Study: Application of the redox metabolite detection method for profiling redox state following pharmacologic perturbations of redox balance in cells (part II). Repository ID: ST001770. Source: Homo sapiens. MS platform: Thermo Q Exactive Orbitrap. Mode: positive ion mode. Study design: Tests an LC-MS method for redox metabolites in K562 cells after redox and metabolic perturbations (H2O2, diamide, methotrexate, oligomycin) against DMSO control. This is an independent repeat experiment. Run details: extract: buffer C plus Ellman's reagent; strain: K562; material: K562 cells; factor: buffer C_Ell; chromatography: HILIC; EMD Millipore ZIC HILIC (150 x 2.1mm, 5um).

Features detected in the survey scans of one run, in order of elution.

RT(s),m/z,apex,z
314,316.150,6.9e4,-
314,333.334,6.7e4,-
317,132.096,5.8e5,-
317,529.077,3.6e5,-
317,239.148,2.1e5,-
317,122.096,1.8e5,-
317,83.060,1.2e5,-
317,323.030,1.1e5,-
317,198.128,9.8e4,-
317,177.113,9.3e4,-
317,212.212,6.0e4,-
317,289.248,5.5e4,-
319,134.106,4.8e5,-
319,271.038,4.7e5,-
319,136.076,2.7e5,-
319,146.060,1.9e5,-
319,560.045,1.8e5,-
319,251.000,1.8e5,-
319,339.344,1.6e5,-
319,123.092,1.5e5,-
319,391.284,1.5e5,-
319,120.065,1.3e5,-
319,488.357,1.3e5,-
319,532.384,1.3e5,-
319,273.157,1.2e5,-
319,178.122,1.2e5,-
319,120.044,1.1e5,-
319,512.205,1.1e5,-
319,184.073,1.0e5,-
319,298.096,9.3e4,-
319,163.075,8.9e4,-
319,526.221,8.6e4,-
319,126.091,7.5e4,-
319,100.076,7.3e4,-
319,428.077,6.8e4,-
319,149.117,6.1e4,-
319,193.143,6.1e4,-
319,358.294,5.8e4,-
319,434.334,5.3e4,-
321,630.048,8.8e5,1
